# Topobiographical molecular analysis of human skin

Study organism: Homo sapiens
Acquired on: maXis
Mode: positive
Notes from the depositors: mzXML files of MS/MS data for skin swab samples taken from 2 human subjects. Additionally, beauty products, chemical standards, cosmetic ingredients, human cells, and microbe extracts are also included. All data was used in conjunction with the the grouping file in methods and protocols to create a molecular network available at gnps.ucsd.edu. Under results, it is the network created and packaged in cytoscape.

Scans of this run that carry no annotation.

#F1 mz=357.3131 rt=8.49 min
117.963 (71), 189.149 (89), 241.120 (71), 279.935 (68), 303.303 (65), 307.728 (66), 310.274 (67), 335.826 (65), 338.342 (99), 339.357 (71), 341.301 (66), 355.111 (64), 355.254 (62), 355.333 (100)

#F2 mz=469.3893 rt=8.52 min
162.908 (85), 216.047 (91), 227.095 (100), 270.227 (72), 301.173 (81), 335.292 (91), 401.206 (72), 405.192 (87), 421.692 (80), 425.044 (78), 429.381 (77), 453.004 (76), 466.539 (95), 467.766 (81)

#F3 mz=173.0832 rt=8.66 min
86.998 (14), 101.920 (14), 109.102 (12), 115.965 (12), 116.978 (15), 117.114 (9), 122.958 (9), 126.968 (14), 132.931 (6), 149.955 (10), 161.995 (10), 171.063 (13), 171.148 (8), 173.080 (100)

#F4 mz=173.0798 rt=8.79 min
79.114 (11), 109.962 (10), 135.123 (10), 170.143 (6), 173.080 (100)

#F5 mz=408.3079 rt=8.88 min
121.956 (12), 155.079 (13), 167.108 (13), 217.021 (12), 225.258 (11), 262.859 (12), 340.214 (11), 367.244 (10), 374.272 (10), 390.242 (12), 391.194 (10), 406.228 (10), 406.278 (11), 406.331 (100)

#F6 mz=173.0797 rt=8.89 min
102.060 (13), 109.106 (12), 124.953 (12), 130.162 (10), 139.989 (12), 140.972 (8), 141.038 (9), 143.087 (12), 156.200 (8), 169.979 (12), 171.057 (9), 171.102 (10), 171.145 (10), 173.082 (100)

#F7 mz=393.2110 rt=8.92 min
142.065 (7), 149.028 (11), 167.034 (6), 186.017 (7), 243.122 (6), 269.182 (6), 314.182 (8), 319.364 (6), 348.222 (7), 350.389 (7), 359.672 (6), 390.753 (7), 391.237 (10), 393.211 (100)

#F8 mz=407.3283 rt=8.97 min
106.037 (18), 161.131 (19), 172.139 (18), 185.117 (20), 206.155 (20), 224.882 (20), 233.111 (21), 266.171 (23), 309.157 (19), 364.209 (18), 368.767 (23), 405.260 (18), 405.296 (18), 407.330 (100)

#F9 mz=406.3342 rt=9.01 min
189.168 (8), 221.179 (7), 225.273 (8), 233.071 (7), 250.174 (8), 266.174 (9), 321.212 (8), 333.733 (8), 339.222 (9), 372.976 (9), 386.272 (9), 400.131 (9), 404.369 (8), 406.333 (100)

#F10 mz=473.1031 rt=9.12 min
79.041 (10), 116.054 (10), 119.000 (9), 147.119 (9), 172.118 (15), 181.176 (11), 184.944 (10), 204.089 (9), 418.854 (11), 470.404 (11), 470.743 (9), 471.107 (100), 471.336 (13), 473.102 (55)

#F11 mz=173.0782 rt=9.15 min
94.004 (15), 100.956 (8), 105.942 (14), 116.976 (10), 118.968 (11), 122.865 (5), 124.043 (14), 126.973 (16), 133.000 (15), 133.933 (5), 171.065 (13), 173.081 (100)

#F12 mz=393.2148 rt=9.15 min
186.003 (6), 199.030 (5), 222.968 (4), 233.105 (5), 277.094 (5), 301.086 (6), 317.891 (4), 340.754 (5), 355.193 (4), 360.347 (5), 391.196 (7), 391.286 (4), 391.320 (7), 393.210 (100)

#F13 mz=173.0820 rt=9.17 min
116.969 (7), 126.098 (9), 149.070 (10), 152.993 (7), 155.932 (7), 157.146 (11), 167.824 (8), 171.099 (8), 173.080 (100)

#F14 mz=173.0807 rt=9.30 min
98.964 (8), 114.092 (8), 118.117 (6), 118.972 (8), 130.069 (9), 133.163 (8), 171.064 (9), 171.104 (10), 171.156 (7), 173.082 (100)

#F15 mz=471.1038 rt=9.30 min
128.143 (8), 172.119 (19), 214.270 (9), 284.815 (9), 334.100 (8), 339.345 (8), 362.995 (9), 422.918 (8), 423.446 (9), 433.065 (10), 449.303 (10), 469.268 (8), 469.334 (31), 471.106 (100)

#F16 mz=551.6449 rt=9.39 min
124.078 (45), 173.079 (50), 209.133 (49), 265.138 (47), 317.203 (48), 420.773 (46), 468.205 (67), 529.485 (52), 531.496 (62), 533.475 (53), 539.512 (74), 549.347 (100), 549.403 (83), 549.463 (48)

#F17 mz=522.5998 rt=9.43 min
157.106 (15), 160.004 (15), 301.138 (16), 345.200 (14), 353.258 (16), 373.272 (15), 381.296 (23), 519.025 (15), 519.365 (16), 519.431 (15), 519.457 (17), 520.303 (15), 520.436 (18), 522.596 (100)

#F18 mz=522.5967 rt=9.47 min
133.092 (8), 185.098 (8), 198.071 (8), 216.067 (9), 217.197 (9), 223.129 (9), 303.081 (9), 355.298 (8), 408.815 (10), 436.462 (9), 503.371 (8), 519.409 (8), 519.831 (10), 522.598 (100)

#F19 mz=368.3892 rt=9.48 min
133.085 (13), 151.097 (13), 191.138 (13), 237.229 (14), 249.119 (15), 272.255 (13), 293.722 (15), 297.154 (14), 302.295 (15), 321.121 (22), 348.300 (13), 366.136 (25), 366.169 (16), 368.391 (100)

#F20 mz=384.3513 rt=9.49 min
106.860 (9), 136.923 (9), 141.029 (9), 226.229 (13), 251.230 (8), 303.305 (20), 321.315 (35), 338.343 (100), 338.808 (10), 339.346 (41), 340.349 (14), 342.055 (9), 371.247 (9), 382.707 (9)

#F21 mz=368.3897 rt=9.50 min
109.102 (22), 162.913 (24), 173.134 (20), 182.123 (26), 195.171 (25), 229.071 (23), 263.203 (22), 276.115 (20), 321.140 (23), 321.219 (24), 349.340 (21), 366.156 (25), 366.310 (22), 368.389 (100)

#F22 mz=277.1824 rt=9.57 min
177.882 (9), 181.964 (8), 193.795 (7), 208.805 (8), 231.901 (7), 235.751 (8), 236.049 (11), 254.067 (19), 255.072 (8), 256.061 (7), 261.111 (9), 274.814 (7), 275.110 (12), 277.178 (100)

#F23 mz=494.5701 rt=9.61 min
93.071 (13), 137.133 (13), 189.062 (15), 260.947 (13), 277.171 (16), 370.319 (13), 386.288 (17), 416.821 (14), 486.328 (14), 487.210 (15), 492.247 (14), 492.281 (13), 492.371 (15), 494.566 (100)

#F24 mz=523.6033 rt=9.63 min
142.944 (15), 199.943 (15), 240.978 (13), 275.111 (17), 348.366 (16), 373.030 (15), 391.107 (14), 429.459 (14), 480.481 (17), 492.987 (16), 514.539 (17), 521.261 (66), 521.386 (16), 523.602 (100)

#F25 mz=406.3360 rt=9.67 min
203.088 (6), 221.178 (6), 273.254 (6), 356.262 (7), 365.147 (6), 368.391 (15), 392.349 (6), 403.244 (6), 404.199 (8), 404.282 (6), 404.319 (6), 404.391 (6), 404.787 (6), 406.332 (100)

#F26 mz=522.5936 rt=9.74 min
193.087 (18), 202.162 (15), 261.147 (15), 270.316 (22), 271.163 (14), 272.176 (15), 283.270 (14), 296.330 (15), 373.987 (15), 384.222 (14), 478.356 (14), 488.910 (14), 519.843 (18), 522.599 (100)

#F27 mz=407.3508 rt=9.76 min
163.154 (27), 221.172 (28), 237.115 (28), 250.183 (35), 266.171 (28), 320.133 (27), 339.218 (100), 363.128 (29), 385.795 (31), 404.219 (30), 404.311 (28), 404.723 (30), 405.180 (39), 405.258 (73)

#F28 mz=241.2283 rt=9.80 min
122.092 (11), 130.971 (10), 178.018 (10), 181.158 (10), 201.981 (11), 202.895 (9), 203.863 (12), 208.173 (12), 208.857 (10), 217.039 (10), 225.900 (10), 239.095 (11), 239.135 (25), 241.230 (100)

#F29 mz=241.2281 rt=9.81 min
133.981 (16), 157.973 (18), 160.034 (14), 169.195 (19), 178.959 (16), 184.887 (18), 197.118 (15), 197.168 (15), 201.981 (16), 215.019 (15), 220.908 (19), 224.200 (15), 227.206 (15), 241.230 (100)

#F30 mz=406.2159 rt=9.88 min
141.902 (26), 165.065 (24), 263.185 (28), 267.273 (25), 293.858 (30), 304.742 (28), 321.221 (34), 324.808 (32), 403.324 (34), 403.788 (30), 404.205 (100), 404.250 (28), 404.705 (84), 406.217 (29)
